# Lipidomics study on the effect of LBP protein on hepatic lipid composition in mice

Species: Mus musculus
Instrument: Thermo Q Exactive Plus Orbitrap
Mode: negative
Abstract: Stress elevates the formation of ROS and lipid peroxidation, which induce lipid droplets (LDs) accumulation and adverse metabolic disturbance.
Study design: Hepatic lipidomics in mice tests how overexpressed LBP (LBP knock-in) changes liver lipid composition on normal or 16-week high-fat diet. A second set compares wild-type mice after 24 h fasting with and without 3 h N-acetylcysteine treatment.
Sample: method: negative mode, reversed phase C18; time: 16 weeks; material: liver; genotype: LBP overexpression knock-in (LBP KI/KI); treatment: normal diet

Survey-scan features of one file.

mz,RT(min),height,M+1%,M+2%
606.8440,14.02,3.8e4,-,-
523.0860,14.02,3.7e4,-,-
376.9007,14.05,1.0e5,-,-
508.8724,14.05,9.5e4,-,-
458.8772,14.05,8.5e4,-,-
491.3561,14.05,5.4e4,-,-
344.1331,14.05,5.3e4,-,-
492.8954,14.05,4.2e4,-,-
754.8202,14.05,3.8e4,-,-
718.7822,14.05,3.8e4,-,-
556.8775,14.07,1.1e5,-,-
873.7019,14.07,9.8e4,-,-
530.8623,14.09,2.6e5,-,-
468.8935,14.09,1.7e5,-,-
459.3240,14.09,1.5e5,-,-
666.8366,14.09,1.4e5,-,-
402.8822,14.09,1.4e5,-,-
430.9251,14.09,1.0e5,-,-
874.7032,14.09,9.2e4,-,-
336.9393,14.09,8.1e4,-,-
571.8656,14.09,7.0e4,-,-
691.5332,14.09,6.4e4,60,-
702.8073,14.09,5.8e4,-,-
802.8127,14.09,5.2e4,-,-
294.1771,14.09,5.2e4,-,-
214.9898,14.09,4.9e4,-,-
614.8260,14.09,4.5e4,-,-
746.4831,14.09,4.5e4,-,-
475.8835,14.09,4.0e4,-,-
221.1530,14.09,4.0e4,-,-
336.8919,14.09,3.9e4,-,-
582.8774,14.12,2.7e5,-,-
505.3293,14.12,1.2e5,36,-
386.8567,14.12,8.7e4,-,-
587.6863,14.12,8.7e4,-,-
236.1034,14.12,5.7e4,-,-
536.8188,14.12,4.3e4,-,-
532.8631,14.12,4.0e4,-,-
313.8636,14.12,3.7e4,-,-
374.9040,14.14,2.5e5,-,-
724.8000,14.14,6.5e4,-,-
662.8318,14.14,6.4e4,-,-
540.8176,14.14,5.8e4,-,-
694.6321,14.16,1.7e5,61,-
634.8865,14.16,4.0e4,-,-
676.7933,14.18,3.7e4,-,-
670.5877,14.21,1.3e5,-,-
685.6056,14.21,6.1e4,60,-
214.9923,14.21,4.6e4,-,-
668.6165,14.23,2.1e5,53,-
658.5876,14.23,9.7e4,-,-
704.8103,14.23,5.7e4,-,-
478.8480,14.23,4.1e4,-,-
714.8396,14.25,8.4e4,-,-
408.8076,14.25,5.3e4,-,-
470.8691,14.25,5.1e4,-,-
352.9095,14.25,4.3e4,-,-
454.9242,14.25,3.7e4,-,-
712.8332,14.27,4.3e4,-,-
788.5380,14.30,1.8e5,40,-
706.6316,14.30,8.0e4,-,-
231.0028,14.30,4.1e4,-,-
712.6421,14.32,2.3e5,61,-
702.6140,14.32,1.3e5,-,-
608.8064,14.32,3.9e4,-,-
292.0427,14.32,3.8e4,-,-
716.8368,14.34,6.1e4,-,-
249.8060,14.34,5.1e4,-,-
639.8528,14.34,4.7e4,-,-
572.8493,14.37,1.4e5,-,-
314.9303,14.37,7.3e4,-,-
562.8208,14.37,5.6e4,-,-
792.7883,14.37,5.1e4,-,-
476.7943,14.37,4.7e4,-,-
562.1461,14.37,3.8e4,-,-
308.9139,14.39,1.4e5,-,-
536.8193,14.39,5.2e4,-,-
301.5389,14.39,4.4e4,-,-
499.3262,14.39,4.0e4,-,-
513.3762,14.41,4.0e4,-,-
596.8361,14.41,3.9e4,-,-
429.8741,14.41,3.9e4,-,-
792.5331,14.43,2.1e5,43,-
710.6264,14.43,1.3e5,56,-
700.5980,14.43,8.3e4,-,-
301.5452,14.43,7.4e4,-,-
605.8847,14.43,5.6e4,-,-
728.8080,14.43,4.7e4,-,-
324.8482,14.43,4.0e4,-,-
392.8535,14.46,6.0e4,-,-
366.8722,14.46,4.3e4,-,-
514.8166,14.46,3.8e4,-,-
469.9100,14.48,7.9e4,-,-
636.8234,14.48,6.8e4,-,-
493.8497,14.52,4.6e4,-,-
608.8880,14.52,4.3e4,-,-
352.9093,14.52,4.1e4,-,-
482.8723,14.52,3.8e4,-,-
472.9137,14.55,6.0e4,-,-
325.9040,14.55,4.1e4,-,-
587.2354,14.57,4.4e4,-,-
656.8814,14.59,2.1e5,-,-
240.8689,14.59,5.0e4,-,-
302.8970,14.59,3.8e4,-,-
614.8249,14.62,4.1e4,-,-
394.8503,14.64,4.6e4,-,-
443.8279,14.66,4.4e4,-,-
225.1476,14.66,4.1e4,-,-
214.9922,14.68,6.2e4,-,-
410.8615,14.68,6.1e4,-,-
313.2000,14.68,5.6e4,-,-
764.5386,14.71,1.5e5,43,-
760.8384,14.71,5.8e4,-,-
730.8185,14.71,5.4e4,-,-
536.8193,14.71,4.5e4,-,-
828.6447,14.73,8.8e4,-,-
215.0279,14.73,4.2e4,-,-
802.5541,14.75,1.0e5,-,-
589.8977,14.75,5.9e4,-,-
630.8091,14.75,4.4e4,-,-
494.8335,14.75,3.8e4,-,-
316.8723,14.78,1.1e5,-,-
502.8465,14.78,7.3e4,-,-
594.8409,14.78,6.1e4,-,-
575.8603,14.78,4.4e4,-,-
333.9358,14.80,9.1e4,-,-
582.8052,14.80,4.6e4,-,-
762.6192,14.82,2.0e5,44,-
707.6093,14.82,1.9e5,-,-
301.5398,14.82,1.1e5,-,-
730.5504,14.82,9.5e4,-,-
580.8630,14.82,8.7e4,-,-
232.9128,14.82,6.5e4,-,-
426.8463,14.82,4.8e4,-,-
205.0699,14.82,4.7e4,-,-
293.2103,14.82,3.9e4,-,-
310.8555,14.82,3.8e4,-,-
464.8771,14.82,3.7e4,-,-
646.8529,14.84,1.4e5,-,-
434.8593,14.84,6.6e4,-,-
460.8221,14.84,5.8e4,-,-
330.8650,14.84,5.8e4,-,-
256.8610,14.84,5.4e4,-,-
262.1358,14.84,5.1e4,-,-
231.1219,14.84,4.9e4,-,-
860.7774,14.84,4.8e4,-,-
322.8915,14.84,4.2e4,-,-
372.8990,14.87,6.5e4,-,-
1092.2981,14.87,5.0e4,-,-
221.0800,14.87,4.9e4,-,-
459.8811,14.87,4.5e4,-,-
253.1791,14.87,4.5e4,-,-
595.8549,14.87,4.5e4,-,-
583.8806,14.87,4.1e4,-,-
283.2258,14.87,4.0e4,-,-
512.8751,14.89,1.1e5,-,-
838.5743,14.89,5.9e4,-,-
334.8953,14.89,5.8e4,-,-
537.0941,14.89,4.7e4,-,-
463.8933,14.89,4.4e4,-,-
522.8309,14.91,3.9e4,-,-
444.8880,14.94,1.2e5,-,-
537.8972,14.96,7.0e4,-,-
570.8340,14.96,6.0e4,-,-
458.8630,14.96,5.2e4,-,-
538.8562,14.96,4.3e4,-,-
289.8832,14.96,4.0e4,-,-
318.8692,14.98,4.3e4,-,-
388.8234,14.98,4.1e4,-,-
639.8525,15.01,5.2e4,-,-
638.8216,15.01,5.0e4,-,-
452.8455,15.03,1.1e5,-,-
428.9588,15.03,4.2e4,-,-
303.1428,15.03,3.9e4,-,-
1445.9369,15.05,7.4e4,92,-
374.8305,15.05,4.3e4,-,-
672.7935,15.05,4.1e4,-,-
760.8378,15.05,3.9e4,-,-
307.8536,15.05,3.7e4,-,-
790.5535,15.08,1.9e5,-,-
614.8318,15.08,4.1e4,-,-
578.8659,15.10,2.1e5,-,-
590.8197,15.10,5.5e4,-,-
438.8710,15.10,4.3e4,-,-
380.2688,15.10,4.1e4,-,-
696.6470,15.12,2.1e5,62,-
686.6189,15.12,9.1e4,-,-
1517.9333,15.12,4.1e4,-,-
214.9878,15.12,4.0e4,-,-
604.8052,15.12,3.8e4,-,-
1495.9550,15.14,1.4e5,85,41
325.9041,15.14,4.0e4,-,-
390.9029,15.14,3.8e4,-,-
822.5789,15.17,7.7e4,-,-
392.8930,15.17,5.8e4,-,-
782.8265,15.17,5.6e4,-,-
408.8072,15.17,4.0e4,-,-
385.9363,15.19,6.6e4,-,-
454.8437,15.19,4.4e4,-,-
323.9068,15.21,4.5e4,-,-
